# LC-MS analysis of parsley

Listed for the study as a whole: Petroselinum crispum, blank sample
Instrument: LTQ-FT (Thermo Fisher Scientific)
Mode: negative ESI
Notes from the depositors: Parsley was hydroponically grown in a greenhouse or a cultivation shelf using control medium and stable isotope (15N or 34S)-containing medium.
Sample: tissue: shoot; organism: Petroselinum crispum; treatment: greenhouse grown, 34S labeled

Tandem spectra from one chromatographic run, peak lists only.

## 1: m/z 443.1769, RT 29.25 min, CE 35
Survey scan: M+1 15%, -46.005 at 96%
m/z 397.217 100; 425.075 18; 281.104 2; 353.157 2; 410.922 2; 217.029 2; 398.783 1; 405.312 1; 386.939 1; 251.118 1; 280.089 1; 307.137 1; 314.316 1

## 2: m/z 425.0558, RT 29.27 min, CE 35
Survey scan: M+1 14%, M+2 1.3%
m/z 263.100 100; 201.009 88; 217.056 30; 343.212 13; 245.057 10; 262.068 9; 261.036 7; 181.125 6; 199.070 4; 216.037 3; 162.993 2; 379.150 2; 305.070 2; 381.216 2; 215.026 1; 118.939 1; 243.020 1; 406.300 1; 344.158 1; 134.964 1; 407.260 1

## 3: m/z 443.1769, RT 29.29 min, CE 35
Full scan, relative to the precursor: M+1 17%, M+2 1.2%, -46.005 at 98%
m/z 397.296 100; 425.097 21; 357.208 2; 175.084 1; 399.255 1; 401.752 1; 325.287 1

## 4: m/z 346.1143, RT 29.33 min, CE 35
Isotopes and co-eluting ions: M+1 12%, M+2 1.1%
m/z 166.019 100; 182.083 27; 327.974 18; 226.080 10; 184.047 2; 183.111 2

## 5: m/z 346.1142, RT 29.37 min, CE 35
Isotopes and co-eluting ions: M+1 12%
m/z 166.038 100; 182.060 30; 327.904 18; 226.119 8; 184.103 2; 183.070 2; 165.043 2; 161.066 1

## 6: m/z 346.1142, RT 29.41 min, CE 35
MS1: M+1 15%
m/z 166.004 100; 182.000 26; 328.165 13; 226.131 7; 160.937 3; 183.041 2; 184.143 2; 302.214 1

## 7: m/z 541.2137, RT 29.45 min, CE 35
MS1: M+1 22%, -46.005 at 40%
m/z 495.178 100; 523.347 12; 497.238 10; 505.158 4; 347.169 3; 175.122 3; 423.304 3; 335.142 3; 455.182 2; 403.223 2; 461.400 2; 459.233 2; 421.396 2; 451.381 2; 531.746 1; 379.205 1; 361.099 1; 480.961 1; 337.195 1; 233.116 1; 425.311 1; 304.215 1

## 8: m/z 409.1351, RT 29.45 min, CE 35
m/z 363.212 100; 391.209 17; 349.214 8; 233.136 7; 178.975 5; 174.909 4; 160.985 4; 379.346 2; 156.924 2; 346.777 2; 361.178 2; 165.034 2; 373.239 1; 321.168 1; 335.132 1; 365.255 1; 329.057 1; 195.152 1

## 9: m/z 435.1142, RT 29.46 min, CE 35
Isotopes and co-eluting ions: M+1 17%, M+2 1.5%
m/z 417.164 100; 375.250 80; 160.975 61; 259.159 43; 363.370 31; 302.193 26; 175.011 22; 373.263 22; 301.274 18; 351.103 16; 157.072 15; 397.338 12; 391.117 12; 294.256 11; 347.217 10; 399.112 10; 389.274 9; 337.176 8; 313.334 7; 303.217 6; 158.884 6; 179.160 6; 398.180 6; 321.128 5; 403.086 5; 255.120 5; 293.185 5; 273.215 5; 308.129 4; 345.184 4; 173.169 4; 323.158 3; 299.012 3; 343.313 3; 267.042 3; 139.012 3

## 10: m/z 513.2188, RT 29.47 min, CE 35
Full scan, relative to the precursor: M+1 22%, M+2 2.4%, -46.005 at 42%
m/z 467.355 100; 341.223 16; 351.130 14; 395.292 11; 495.275 4; 188.992 3; 291.124 2; 453.114 2; 261.052 2; 423.193 2; 171.120 1; 477.228 1; 333.194 1; 469.142 1

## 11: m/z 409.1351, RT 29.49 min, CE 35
m/z 363.135 100; 391.149 28; 233.145 14; 349.185 14; 174.925 9; 160.983 7; 347.257 7; 179.031 6; 291.210 4; 156.966 4; 361.288 4; 321.102 3; 379.373 2; 164.913 2; 329.181 2; 128.967 1; 131.011 1; 319.155 1; 372.889 1; 365.326 1

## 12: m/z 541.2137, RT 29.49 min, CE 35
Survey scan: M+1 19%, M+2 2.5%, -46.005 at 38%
m/z 495.265 100; 497.143 14; 523.247 13; 481.181 3; 335.178 3; 421.019 2; 337.164 2; 524.228 2; 342.065 1; 422.461 1; 423.408 1; 435.351 1; 383.402 1

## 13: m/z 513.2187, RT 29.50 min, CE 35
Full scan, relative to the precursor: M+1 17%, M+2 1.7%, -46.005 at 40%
m/z 467.361 100; 351.173 21; 341.204 18; 395.316 8; 291.261 4; 189.138 4; 495.181 3; 453.342 2; 171.028 2; 179.090 1

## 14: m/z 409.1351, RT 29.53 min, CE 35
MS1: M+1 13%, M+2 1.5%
m/z 363.165 100; 391.137 27; 349.214 20; 233.144 14; 175.020 9; 161.070 6; 347.196 5; 291.243 5; 157.034 4; 178.946 4; 273.028 2; 335.145 2; 361.175 2; 241.073 2; 373.127 2; 173.037 1

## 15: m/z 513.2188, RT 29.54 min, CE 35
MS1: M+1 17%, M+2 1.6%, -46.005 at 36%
m/z 467.236 100; 341.140 17; 351.152 15; 395.249 8; 291.155 3; 495.232 3; 189.098 2; 171.036 2; 337.041 1; 453.401 1; 261.054 1; 179.092 1

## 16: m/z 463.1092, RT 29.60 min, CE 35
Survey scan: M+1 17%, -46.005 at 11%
m/z 331.120 100; 445.142 61; 167.995 23; 287.105 12; 301.022 9; 313.166 8; 169.079 8; 283.172 7; 167.025 6; 269.183 6; 419.274 6; 343.041 5; 179.019 5; 297.030 4; 149.097 4; 149.925 3; 223.181 3; 239.130 3; 373.127 2; 151.061 2; 416.317 2; 191.245 2; 315.044 2; 299.194 2; 211.105 1; 323.175 1; 401.113 1; 193.104 1; 325.206 1; 216.997 1; 427.245 1; 355.029 1

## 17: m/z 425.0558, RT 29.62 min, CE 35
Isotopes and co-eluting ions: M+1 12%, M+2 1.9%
m/z 263.114 100; 201.001 87; 216.975 31; 244.933 15; 343.181 12; 200.133 6; 262.002 6; 261.027 6; 181.135 6; 199.074 3; 381.171 2; 242.970 2; 163.115 2; 379.393 2; 244.027 2; 119.034 1; 214.904 1; 135.113 1; 377.076 1

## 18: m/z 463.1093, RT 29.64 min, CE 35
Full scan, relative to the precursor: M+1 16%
m/z 331.138 100; 445.138 57; 167.958 25; 287.192 13; 169.097 8; 300.975 8; 313.218 8; 419.200 8; 167.063 7; 179.062 7; 269.163 6; 283.030 6; 343.086 4; 223.118 4; 151.010 3; 148.988 3; 150.059 2; 296.986 2; 299.199 2; 239.208 2; 190.960 2; 427.187 2; 205.228 2; 217.107 1; 401.279 1; 373.167 1; 193.148 1; 355.098 1; 417.158 1

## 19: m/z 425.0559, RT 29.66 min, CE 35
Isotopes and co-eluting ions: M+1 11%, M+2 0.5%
m/z 263.030 100; 200.922 100; 217.049 32; 245.003 17; 343.163 12; 262.316 10; 181.160 5; 379.224 5; 199.035 5; 261.077 4; 163.043 3; 244.073 2; 243.027 2; 381.170 2; 119.069 2; 215.198 2; 344.183 1; 377.416 1; 305.225 1; 406.203 1

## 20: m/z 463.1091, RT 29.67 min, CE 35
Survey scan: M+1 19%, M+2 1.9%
m/z 331.144 100; 445.165 56; 168.074 21; 287.211 11; 169.072 7; 166.984 6; 179.110 6; 313.143 6; 419.108 5; 269.134 5; 223.084 5; 301.123 5; 283.029 4; 343.138 4; 150.049 3; 299.083 2; 211.059 2; 193.140 2; 149.100 2; 417.188 2; 151.096 1; 297.102 1; 355.187 1; 205.000 1; 239.038 1; 373.250 1; 315.113 1; 427.178 1; 295.224 1

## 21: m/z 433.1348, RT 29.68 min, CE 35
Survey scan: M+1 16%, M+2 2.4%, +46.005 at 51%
m/z 301.160 100; 160.980 27; 139.085 15; 395.118 11; 223.053 6; 181.022 4; 415.222 3; 143.018 3; 124.074 2; 293.200 2; 389.000 2; 179.018 2; 396.258 2; 193.107 2; 397.291 1; 405.311 1; 159.045 1

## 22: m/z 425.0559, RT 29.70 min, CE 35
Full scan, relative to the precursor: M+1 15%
m/z 263.089 100; 201.079 88; 217.101 28; 245.030 13; 343.143 12; 262.257 8; 181.020 7; 261.148 6; 200.016 5; 199.057 4; 244.019 2; 163.118 2; 216.097 2; 406.059 2; 215.099 2; 379.336 2; 381.203 2; 305.036 2; 243.003 1; 407.208 1; 378.687 1; 344.293 1; 119.050 1; 377.182 1

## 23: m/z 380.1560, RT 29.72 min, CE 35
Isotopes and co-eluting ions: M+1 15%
m/z 362.201 100; 308.145 62; 146.022 54; 290.233 13; 263.181 4; 218.100 3; 200.029 3; 361.268 2; 160.956 2

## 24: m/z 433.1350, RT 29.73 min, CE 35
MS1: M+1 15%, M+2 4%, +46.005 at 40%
m/z 301.076 100; 160.975 23; 139.031 12; 395.278 5; 396.220 4; 180.992 3; 223.027 3; 271.139 2; 293.243 2; 193.012 2; 159.030 2; 124.165 1; 269.085 1; 179.117 1; 191.215 1; 283.139 1; 143.030 1

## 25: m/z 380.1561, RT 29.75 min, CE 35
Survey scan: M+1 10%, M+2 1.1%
m/z 362.200 100; 308.194 68; 146.043 57; 290.155 15; 218.144 6; 263.175 3; 200.177 3; 217.226 2; 143.076 1; 160.950 1; 174.105 1

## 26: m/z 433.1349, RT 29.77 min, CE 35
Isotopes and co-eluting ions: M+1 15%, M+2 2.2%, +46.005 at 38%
m/z 301.093 100; 161.035 25; 139.018 16; 395.152 8; 180.991 3; 396.259 3; 223.065 3; 123.993 3; 159.071 2; 293.054 2; 313.181 2; 193.111 1; 179.162 1; 405.256 1; 143.105 1; 283.170 1

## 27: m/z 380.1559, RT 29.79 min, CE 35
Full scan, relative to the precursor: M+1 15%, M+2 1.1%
m/z 362.315 100; 308.219 67; 146.063 53; 290.303 15; 218.197 4; 200.096 3; 263.128 3; 161.045 1

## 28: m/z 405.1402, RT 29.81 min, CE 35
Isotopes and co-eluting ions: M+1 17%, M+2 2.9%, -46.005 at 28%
m/z 359.102 100; 345.194 35; 243.098 21; 183.079 8; 161.003 7; 178.933 5; 197.043 5; 361.180 4; 225.215 3; 221.175 3; 363.130 2; 240.839 2; 210.080 2; 153.085 2; 213.026 2; 387.184 1; 131.000 1; 158.843 1; 249.148 1; 168.147 1; 198.779 1; 386.398 1; 201.154 1; 297.181 1

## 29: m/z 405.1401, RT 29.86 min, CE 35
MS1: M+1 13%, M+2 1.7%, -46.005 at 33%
m/z 359.194 100; 345.128 29; 243.242 17; 161.054 7; 183.082 6; 363.230 5; 178.989 4; 220.825 4; 387.259 4; 197.110 3; 225.088 3; 207.101 3; 193.097 3; 167.926 3; 342.817 2; 292.841 2; 315.060 2; 361.150 2; 142.980 2; 317.218 2; 388.069 2; 251.112 2; 307.266 1; 150.971 1; 326.958 1; 131.103 1

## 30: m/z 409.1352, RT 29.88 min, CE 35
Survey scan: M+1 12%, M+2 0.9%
m/z 363.168 100; 391.246 40; 349.224 23; 361.159 18; 233.116 17; 174.935 16; 156.959 9; 161.002 7; 347.234 7; 240.976 3; 291.344 2; 365.104 2; 329.185 2; 172.896 2; 275.337 1; 373.274 1; 158.965 1

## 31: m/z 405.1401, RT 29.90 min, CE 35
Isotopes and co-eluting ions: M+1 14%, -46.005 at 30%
m/z 359.155 100; 345.236 37; 243.143 15; 183.127 8; 160.994 4; 179.098 4; 225.106 4; 363.114 4; 221.215 4; 387.192 2; 307.358 2; 197.151 2; 167.965 2; 369.284 2; 343.239 2; 327.207 1; 362.133 1; 372.991 1; 207.054 1; 143.186 1; 285.214 1; 334.223 1; 377.217 1; 361.433 1

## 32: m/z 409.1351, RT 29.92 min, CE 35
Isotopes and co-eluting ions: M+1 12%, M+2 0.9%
m/z 363.035 100; 391.134 38; 361.254 36; 349.183 31; 233.077 23; 175.022 19; 347.240 14; 160.999 9; 241.061 6; 156.853 5; 291.136 4; 373.298 4; 365.132 3; 335.228 3; 167.086 2; 178.996 2; 333.319 1; 143.100 1; 329.131 1; 337.040 1; 272.991 1

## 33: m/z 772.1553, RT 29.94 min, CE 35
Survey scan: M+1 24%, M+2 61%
m/z 754.121 100; 736.154 51; 643.280 27; 738.208 24; 718.144 23; 720.213 15; 607.270 11; 753.173 8; 692.215 8; 686.202 8; 609.129 7; 704.197 6; 642.463 6; 684.317 5; 520.088 5; 625.129 5; 694.202 5; 409.105 4; 700.201 4; 702.159 4; 674.231 4; 575.191 4; 719.457 3; 488.197 3; 538.198 3; 591.170 3; 668.216 3; 658.156 3; 710.142 3; 697.252 3; 676.353 2; 377.128 2; 589.245 2; 649.171 2; 470.107 2; 617.223 2

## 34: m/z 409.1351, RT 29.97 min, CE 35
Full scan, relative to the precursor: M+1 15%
m/z 361.151 100; 363.294 96; 391.206 83; 349.198 35; 362.295 32; 233.204 32; 175.020 27; 347.241 19; 161.025 19; 241.036 11; 157.054 10; 291.195 8; 373.211 6; 173.084 4; 251.174 4; 142.999 4; 201.111 3; 140.892 3; 190.771 2; 386.356 2; 144.947 2; 355.160 2; 247.232 2; 335.249 1; 273.148 1; 179.143 1; 148.810 1; 159.059 1; 344.921 1; 287.077 1; 193.155 1; 277.326 1; 215.067 1; 226.230 1; 364.162 1; 130.985 1

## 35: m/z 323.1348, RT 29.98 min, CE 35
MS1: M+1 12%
m/z 143.061 100; 161.059 60; 113.021 56; 305.169 43; 119.005 42; 179.066 41; 100.990 31; 307.104 21; 130.979 12; 148.972 11; 263.195 10; 124.973 10; 173.058 8; 171.013 8; 183.046 6; 203.120 5; 279.152 4; 145.001 4; 147.078 4; 157.118 4; 219.041 3; 154.185 3; 158.973 3; 155.109 3; 153.055 2; 126.944 2; 115.108 2; 281.275 2; 94.937 2; 138.948 2; 140.956 1

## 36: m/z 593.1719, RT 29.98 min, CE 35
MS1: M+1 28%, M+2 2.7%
m/z 413.209 100; 299.132 20; 575.045 17; 431.181 16; 549.060 14; 428.362 10; 292.719 7; 533.098 7; 353.198 6; 358.125 6; 547.200 6; 521.485 5; 455.416 5; 207.067 5; 414.092 4; 426.696 4; 473.320 4; 409.188 4; 479.916 4; 293.338 4; 390.918 4; 471.113 4; 317.208 4; 187.098 4; 417.383 3; 495.144 3; 248.873 3; 405.359 3; 339.411 3; 211.080 2; 530.474 2; 459.285 2; 366.392 2; 585.017 2; 215.151 2; 433.297 2

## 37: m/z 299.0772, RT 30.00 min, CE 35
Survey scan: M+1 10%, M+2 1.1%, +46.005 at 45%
m/z 137.073 100; 284.167 5; 184.110 4; 92.999 3; 255.310 3; 183.125 2

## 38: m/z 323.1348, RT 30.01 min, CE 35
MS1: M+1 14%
m/z 143.021 100; 161.016 54; 113.029 48; 118.910 47; 305.202 39; 307.185 35; 178.966 34; 101.014 31; 131.151 16; 125.041 15; 171.035 13; 172.996 11; 277.086 8; 145.052 7; 279.064 5; 147.066 5; 127.136 4; 99.022 4; 155.026 3; 115.009 3; 141.086 3; 201.045 3; 159.047 3; 203.029 3; 263.090 3; 183.189 3; 188.917 3; 95.038 3; 219.130 3; 148.944 2; 96.936 2; 154.033 2; 275.218 2; 293.310 2; 153.107 1; 208.005 1

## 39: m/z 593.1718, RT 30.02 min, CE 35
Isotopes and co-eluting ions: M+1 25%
m/z 413.141 100; 431.092 45; 575.072 36; 248.941 22; 455.139 21; 292.859 16; 557.212 16; 548.716 13; 428.406 10; 427.337 10; 495.325 9; 299.107 9; 397.078 9; 292.234 8; 547.204 8; 433.397 8; 503.129 6; 369.304 6; 516.242 6; 531.767 5; 533.322 5; 337.263 5; 513.078 5; 431.725 5; 464.116 5; 434.841 4; 281.137 4; 506.896 3; 291.015 3; 447.158 2; 521.335 2; 525.260 2; 417.497 2; 178.904 2; 257.008 2; 380.442 2

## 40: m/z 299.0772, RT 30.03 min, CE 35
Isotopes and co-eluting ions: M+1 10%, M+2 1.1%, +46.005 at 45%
m/z 136.997 100; 138.130 69; 285.215 23; 185.120 18; 256.065 15; 281.735 10; 257.113 9; 270.234 7; 126.089 7; 254.298 4; 189.964 3; 265.104 2; 211.057 2; 184.183 2; 226.067 2; 200.137 2; 93.057 1
